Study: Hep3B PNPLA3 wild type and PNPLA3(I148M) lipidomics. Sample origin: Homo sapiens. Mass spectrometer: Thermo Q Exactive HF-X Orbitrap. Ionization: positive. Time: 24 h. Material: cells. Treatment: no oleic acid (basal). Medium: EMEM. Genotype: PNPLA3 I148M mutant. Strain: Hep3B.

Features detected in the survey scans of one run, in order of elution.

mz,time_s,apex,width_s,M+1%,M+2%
599.5029,1196,3.9e6,6,-,-
866.7288,1196,3.8e6,6,-,-
969.7303,1196,2.5e6,4,76,-
1004.8270,1196,2.4e6,4,55,-
917.7990,1196,2.0e6,6,63,-
881.6993,1196,2.0e6,14,-,-
760.5832,1196,1.7e6,17,-,-
701.5825,1196,1.1e6,12,-,-
1406.0123,1196,1.1e6,12,-,-
218.2112,1196,1.0e6,12,-,-
589.5184,1197,5.8e6,6,-,-
665.6546,1197,4.2e6,85,-,-
1678.4938,1197,3.9e6,8,55,-
1716.5087,1197,3.8e6,11,67,-
1765.5204,1197,3.6e6,5,124,74
855.6838,1197,2.2e6,12,84,-
1780.5387,1197,1.9e6,4,-,-
1804.5388,1197,1.8e6,7,-,-
1426.0486,1197,9.1e5,8,-,-
890.7770,1197,4.2e6,11,65,-
1663.4735,1197,3.8e6,8,93,63
1777.5205,1197,2.6e6,8,139,-
1476.0711,1197,2.5e6,15,-,-
1792.5415,1197,1.9e6,7,-,-
302.7916,1197,1.4e6,7,-,-
230.6920,1197,1.4e6,5,-,-
726.6927,1197,1.2e6,14,-,-
717.6129,1197,1.1e6,19,-,-
680.4801,1197,1.1e6,22,-,-
561.4873,1198,7.6e6,8,48,-
1739.5071,1198,6.7e6,4,124,103
1625.4591,1198,5.8e6,5,110,65
1651.4750,1198,5.7e6,5,102,56
943.7149,1198,4.2e6,6,80,-
978.8118,1198,4.2e6,7,83,-
1827.5373,1198,2.7e6,3,145,-
815.7825,1198,2.7e6,4,-,-
684.6108,1198,2.6e6,13,-,-
1751.5084,1198,2.3e6,7,119,-
649.5186,1198,2.2e6,6,57,-
1637.4580,1198,2.0e6,15,116,96
664.4569,1198,1.4e6,25,-,-
512.4155,1198,1.3e6,20,-,-
703.6544,1198,1.3e6,18,-,-
230.6984,1198,1.1e6,4,-,-
882.7034,1198,1.0e6,12,-,-
827.7516,1198,1.0e6,8,-,-
1713.4902,1199,5.8e6,5,103,91
523.4718,1199,5.0e6,5,-,-
509.4562,1199,4.3e6,6,34,-
1599.4440,1199,3.0e6,5,111,62
1802.5267,1199,2.9e6,4,125,-
1425.0440,1199,2.4e6,14,-,-
914.6497,1199,2.1e6,5,-,-
931.0308,1199,1.7e6,4,-,-
841.8453,1199,1.2e6,8,-,-
875.7306,1199,1.2e6,13,-,-
551.5031,1200,7.7e6,6,36,-
537.4873,1200,4.8e6,5,40,-
665.5981,1200,4.5e6,179,-,-
917.6988,1200,4.4e6,5,48,-
623.5027,1200,4.1e6,5,40,-
1687.4773,1200,3.4e6,4,105,-
864.7648,1200,2.9e6,9,62,-
953.8031,1200,2.2e6,4,-,-
829.6680,1200,2.1e6,8,55,-
1451.0600,1200,1.7e6,15,-,-
888.9726,1200,1.5e6,4,-,-
1694.4423,1200,1.4e6,9,-,-
1477.0740,1200,1.3e6,12,-,-
452.3942,1200,8.9e5,7,-,-
204.0978,1200,7.7e5,17,-,-
962.8158,1201,4.2e6,9,84,62
787.6785,1201,2.4e6,5,-,-
1026.8480,1202,4.3e6,9,84,-
719.6490,1202,1.7e6,19,-,-
730.6597,1202,1.1e6,5,-,-
663.6395,1202,9.4e5,19,-,-
761.5877,1202,8.5e5,6,-,-
979.7719,1203,1.1e6,4,-,-
338.3417,1203,7.9e5,9,-,-
868.6875,1203,7.7e5,4,-,-
865.7256,1204,6.0e6,13,-,-
891.7409,1204,2.7e6,5,56,-
916.7947,1204,2.6e6,13,-,-
587.5035,1204,2.0e6,7,-,-
1793.5544,1204,1.5e6,8,93,-
959.4452,1204,1.2e6,4,-,-
867.7315,1204,1.2e6,11,-,-
723.6012,1205,3.6e6,12,55,-
1006.8424,1205,3.5e6,5,59,39
971.7453,1205,3.3e6,6,51,-
1768.5410,1205,2.2e6,8,75,-
679.5667,1205,1.6e6,5,-,-
760.6733,1205,1.0e6,6,-,-
985.8813,1205,3.0e6,11,-,-
651.5343,1205,2.4e6,7,-,-
217.1045,1205,1.2e6,6,-,-
732.5497,1205,1.1e6,9,-,-
231.4528,1205,7.7e5,4,-,-
980.8257,1206,7.8e6,6,64,28
945.7303,1206,7.4e6,6,60,30
916.6385,1206,2.8e6,4,-,-
1857.5842,1206,2.2e6,5,142,99
917.6241,1206,1.9e6,4,-,-
683.6565,1206,1.9e6,116,-,-
934.0936,1206,1.9e6,4,-,-
653.5489,1206,1.8e6,5,-,-
1837.5300,1206,1.4e6,4,-,-
989.8334,1206,1.3e6,4,-,-
942.3023,1206,1.0e6,4,-,-
1831.5683,1207,5.4e6,6,129,88
966.8468,1207,2.8e6,5,-,-
933.0760,1207,2.7e6,6,-,-
369.3514,1207,2.5e6,5,-,-
890.9600,1207,1.7e6,6,-,-
965.8283,1207,1.6e6,14,-,-
906.7128,1207,1.5e6,7,78,-
1811.5132,1207,1.4e6,4,-,-
282.2788,1207,8.9e5,5,-,-
954.8144,1208,7.5e6,7,62,-
1805.5542,1208,6.6e6,5,138,106
625.5188,1208,5.9e6,6,43,-
919.7150,1208,5.7e6,5,58,37
703.6256,1208,5.6e6,303,22,-
599.5032,1208,3.4e6,5,-,-
940.8287,1208,3.1e6,4,-,-
907.7737,1208,2.7e6,6,85,-
1052.8652,1208,1.4e6,9,-,-
231.1959,1208,1.2e6,5,-,-
231.4470,1208,1.1e6,4,-,-
352.2455,1208,9.6e5,9,-,-
1779.5389,1209,7.4e6,4,94,-
1027.8506,1209,3.8e6,3,43,-
700.6061,1209,1.7e6,5,-,-
930.8111,1210,6.8e6,5,61,-
1743.5297,1210,2.2e6,9,-,-
1760.4944,1210,2.1e6,3,144,-
1786.5051,1210,1.3e6,6,-,-
224.6925,1210,1.1e6,5,-,-
218.6980,1211,2.4e6,5,-,-
1703.5049,1212,7.7e6,6,97,-
1692.5119,1212,2.4e6,4,-,-
218.6922,1212,2.2e6,15,-,-
218.9434,1212,1.9e6,5,-,-
905.7994,1213,4.2e6,16,-,-
867.2684,1213,3.7e6,16,-,-
212.4394,1213,2.1e6,7,-,-
856.0482,1214,6.4e6,8,-,-
214.3910,1214,6.3e6,5,-,-
841.5843,1214,6.1e6,6,-,-
831.7417,1214,3.8e6,6,-,-
212.1883,1214,3.3e6,8,-,-
212.1940,1214,2.7e6,9,-,-
212.4445,1214,2.1e6,7,-,-
1684.4620,1214,3.5e6,13,-,-
848.3185,1214,2.8e6,5,140,-
205.6848,1214,2.1e6,8,-,-
853.7722,1214,1.8e6,8,-,-
205.9407,1215,2.3e6,4,-,-
815.8957,1216,6.6e6,7,-,-
1659.4486,1216,5.4e6,7,-,-
816.8845,1216,3.4e6,5,-,-
205.6900,1216,2.5e6,6,-,-
822.3189,1216,2.5e6,5,-,-
302.7899,1216,2.4e6,14,-,-
205.9357,1216,2.4e6,6,-,-
1632.4244,1217,5.3e6,5,107,-
214.3943,1217,4.0e6,11,-,-
910.7859,1217,3.9e6,4,-,-
843.6840,1217,3.4e6,9,-,-
879.7854,1217,3.0e6,14,-,-
801.6939,1218,7.3e6,5,-,-
1782.5538,1219,3.4e6,5,-,-
1730.5245,1219,3.2e6,5,-,-
495.4399,1219,2.3e6,5,-,-
874.8851,1220,5.1e6,10,75,-
1685.4621,1220,3.4e6,13,56,-
882.3978,1220,3.1e6,9,-,-
895.7147,1221,5.0e6,7,54,22
861.7704,1221,3.5e6,4,-,-
875.6883,1221,3.5e6,7,-,-
1710.4789,1221,2.8e6,6,107,-
666.6586,1221,2.3e6,21,-,-
684.6115,1221,2.2e6,22,-,-
218.6980,1221,1.6e6,6,-,-
930.8099,1222,5.6e6,9,74,-
869.6989,1222,3.7e6,15,78,-
1736.4929,1222,1.8e6,7,151,-
1667.5076,1223,6.3e6,6,85,53
904.7978,1223,6.2e6,15,-,-
666.6010,1223,1.8e6,23,-,-
700.6063,1223,1.7e6,18,-,-
1763.5145,1223,1.3e6,4,-,-
984.8779,1223,7.1e6,25,-,-
1783.5690,1223,4.8e6,8,141,107
956.8259,1223,4.7e6,6,66,-
1004.8549,1223,4.1e6,5,-,-
881.7475,1223,3.1e6,10,-,-
1641.4918,1223,1.9e6,9,151,-
419.3154,1223,1.4e6,5,-,-
947.7415,1223,1.2e6,5,-,-
968.8798,1223,1.0e6,4,-,-
627.5342,1224,5.9e6,5,41,26
921.7305,1224,3.1e6,5,82,-
990.8496,1224,2.8e6,8,73,-
565.5178,1224,1.9e6,4,-,-
942.8420,1224,1.6e6,5,-,-
1811.5919,1224,1.5e6,5,-,-
834.7544,1225,2.8e6,7,74,-
1809.5853,1225,2.0e6,6,-,-
883.7751,1225,1.9e6,5,75,-
729.6560,1225,1.4e6,21,-,-
725.6881,1225,1.2e6,7,-,-
1771.5675,1226,7.3e6,12,-,-
1054.8801,1226,4.1e6,6,94,-
617.5495,1226,2.7e6,4,-,-
1725.4969,1226,1.5e6,8,-,-
944.8253,1227,5.2e6,5,62,-
909.7295,1227,2.5e6,4,-,-
963.9061,1227,2.2e6,8,-,-
222.2018,1227,9.8e5,5,-,-
1028.8637,1228,8.0e6,6,82,29
1712.4932,1228,3.5e6,5,109,-
719.6480,1228,1.7e6,17,-,-
883.7150,1229,5.0e6,6,65,32
870.2376,1229,3.6e6,5,-,-
855.4286,1229,3.5e6,5,-,-
1796.5719,1229,3.0e6,6,-,-
614.4836,1229,1.9e6,19,-,-
215.6924,1229,1.8e6,6,-,-
845.7587,1229,1.5e6,6,-,-
215.6983,1229,1.4e6,5,-,-
955.7784,1229,1.3e6,9,-,-
215.9434,1229,1.3e6,6,-,-
664.4563,1229,1.3e6,14,-,-
863.2687,1229,1.2e6,3,-,-
591.5341,1230,7.2e6,6,34,-
1774.5783,1230,2.9e6,13,-,-
905.8325,1230,2.2e6,5,-,-
209.1940,1230,1.3e6,5,-,-
892.7940,1231,7.5e6,5,61,21
857.6985,1231,3.9e6,5,59,-
1686.4820,1231,2.8e6,4,156,-
1660.4606,1231,2.6e6,5,102,-
1769.5549,1231,2.1e6,5,141,-
209.1887,1231,1.4e6,5,-,-
829.7435,1232,3.2e6,5,-,-
843.8861,1232,3.1e6,5,-,-
1750.5069,1232,1.5e6,8,133,-
1629.4911,1232,7.5e6,4,113,71
1797.5841,1232,5.5e6,9,113,86
565.5149,1232,3.7e6,9,38,-
759.6721,1232,1.9e6,20,-,-
615.5345,1232,1.8e6,5,-,-
683.6567,1232,1.7e6,21,-,-
812.8040,1232,1.3e6,3,-,-
282.2788,1232,1.1e6,6,-,-
1772.5721,1233,7.1e6,13,72,-
815.7092,1233,5.5e6,5,52,-
718.6461,1233,3.0e6,22,-,-
999.7776,1233,2.2e6,4,-,-
1054.8814,1233,1.8e6,5,-,-
983.8033,1234,7.1e6,5,80,-
679.5657,1234,5.5e6,5,45,-
1914.6510,1234,5.1e6,4,72,-
1836.6058,1234,3.7e6,5,-,-
1823.6010,1234,3.5e6,5,138,71
1034.8741,1234,3.2e6,4,67,-
723.6005,1234,3.1e6,22,-,-
746.6590,1234,2.3e6,21,-,-
1810.5884,1234,1.8e6,5,-,-
967.8820,1234,1.7e6,15,-,-
1008.8565,1235,7.7e6,5,73,29
973.7617,1235,6.4e6,5,74,-
935.8054,1235,3.9e6,5,71,-
994.8769,1235,3.5e6,5,-,-
1007.8714,1235,2.1e6,5,-,-
526.4311,1235,1.8e6,19,-,-
993.8629,1235,1.5e6,4,-,-
1849.6134,1235,1.2e6,4,174,-
702.5362,1235,9.1e5,5,-,-
238.2037,1236,1.7e6,5,-,-
963.9066,1236,1.6e6,8,59,-
238.2106,1236,1.5e6,5,-,-
658.5961,1236,1.3e6,17,-,-
419.3153,1236,1.2e6,9,-,-
438.3787,1236,1.1e6,6,-,-
1861.6169,1237,5.4e6,5,143,-
653.5501,1237,5.0e6,6,64,-
947.7450,1237,3.8e6,5,-,-
985.8813,1237,2.4e6,21,-,-
724.6039,1237,1.6e6,19,-,-
1837.6133,1238,5.8e6,5,118,67
923.7441,1239,5.1e6,4,-,-
966.8482,1239,5.0e6,5,68,-
631.5649,1240,3.1e6,7,-,-
1800.6007,1240,1.5e6,9,-,-
1785.5860,1240,6.6e6,5,-,-
657.5927,1240,4.0e6,3,-,-
911.8220,1240,3.7e6,4,-,-
895.9243,1240,3.3e6,4,-,-
225.6996,1240,3.1e6,4,-,-
570.4573,1240,2.3e6,20,-,-
225.7062,1240,2.2e6,4,-,-
859.7719,1242,6.8e6,5,-,-
932.8254,1242,6.7e6,6,52,-
918.8442,1242,3.5e6,4,-,-
897.7324,1242,3.2e6,4,-,-
219.4469,1242,3.0e6,5,-,-
877.7233,1242,8.2e6,5,-,-
870.2452,1242,7.2e6,5,-,-
885.4610,1242,7.1e6,6,-,-
1741.5262,1242,6.3e6,4,57,-
1759.5697,1242,4.8e6,4,119,-
219.1959,1242,4.3e6,6,-,-
219.2023,1242,4.0e6,6,-,-
219.4528,1242,2.8e6,5,-,-
214.3947,1243,5.7e6,8,-,-
1715.5081,1244,4.0e6,6,96,-
844.5642,1245,5.8e6,5,-,-
859.1067,1245,5.6e6,6,-,-
576.5066,1245,2.5e6,15,-,-
906.8116,1246,7.7e6,5,55,-
212.6921,1246,4.0e6,6,-,-
212.6981,1246,3.7e6,6,-,-
302.7938,1246,2.1e6,12,-,-
1688.5017,1247,4.4e6,6,138,76
606.5513,1247,3.6e6,13,-,-
871.7149,1247,3.5e6,9,-,-
1662.4828,1248,5.2e6,5,119,93
817.8846,1248,5.1e6,4,-,-
206.1885,1248,2.0e6,6,-,-
206.4397,1248,2.0e6,4,-,-
1637.4629,1249,5.4e6,4,58,-
881.8009,1249,5.4e6,6,-,-
1030.8793,1249,2.7e6,8,-,-
580.5377,1250,7.2e6,5,-,-
845.6998,1250,3.6e6,5,-,-
601.5187,1250,2.7e6,5,-,-
1671.5391,1250,5.1e6,5,128,83
629.5500,1250,3.7e6,13,52,-
383.3302,1250,2.1e6,4,-,-
700.6072,1250,1.4e6,16,-,-
1697.5560,1252,7.5e6,6,149,84
907.7718,1252,6.2e6,7,70,26
575.5029,1252,5.1e6,12,-,-
883.7624,1252,2.6e6,4,-,-
923.7444,1252,1.6e6,5,-,-
1723.5683,1252,7.1e6,5,141,82
888.7999,1252,5.6e6,5,59,-
897.7303,1252,3.4e6,5,-,-
992.8637,1252,3.1e6,10,84,52
1813.6189,1252,3.0e6,6,94,-
933.8331,1252,2.4e6,6,-,-
1839.6358,1252,2.3e6,6,128,101
719.6493,1252,1.6e6,19,-,-
911.8010,1252,1.3e6,7,-,-
452.3938,1252,1.0e6,14,-,-
1749.5842,1253,6.3e6,7,99,66
933.7876,1253,4.3e6,7,82,-
1056.8934,1253,2.2e6,5,-,-
1031.8823,1253,2.0e6,11,-,-
681.5839,1253,1.7e6,5,-,-
949.7595,1253,1.6e6,6,-,-
1866.6543,1253,1.1e6,4,-,-
862.7848,1254,7.1e6,6,54,-
959.8008,1254,3.9e6,6,73,-
972.8579,1254,3.2e6,6,71,-
843.7399,1254,3.1e6,5,-,-
1816.6309,1254,2.7e6,7,70,-
655.5659,1254,1.8e6,4,-,-
1004.8642,1255,7.8e6,6,72,-
921.7869,1255,7.2e6,5,66,-
690.6182,1255,7.1e6,4,58,-
1775.6001,1255,5.7e6,8,128,86
1364.2029,1255,3.4e6,4,-,-
1854.6524,1255,3.0e6,9,-,-
704.6295,1255,1.6e6,10,-,-
302.7897,1255,1.3e6,5,-,-
1789.6124,1256,7.8e6,9,115,65
1801.6164,1256,4.6e6,7,145,86
1827.6326,1256,4.3e6,11,127,88
1563.4012,1256,2.9e6,7,114,-
631.5651,1256,1.4e6,7,-,-
701.5824,1256,1.3e6,9,-,-
222.9567,1256,1.2e6,4,-,-
703.6540,1256,9.8e5,8,-,-
914.8174,1257,7.7e6,4,67,-
911.7454,1257,5.6e6,5,60,27
891.7165,1257,3.7e6,4,-,-
891.9025,1257,3.5e6,4,-,-
836.7692,1257,2.0e6,4,-,-
222.7000,1257,1.6e6,5,-,-
438.3785,1257,1.0e6,12,-,-
282.2789,1257,9.4e5,16,-,-
589.5184,1258,3.2e6,6,31,-
214.3939,1258,2.9e6,8,-,-
1768.5561,1258,2.7e6,4,97,-
884.0875,1258,1.7e6,4,-,-
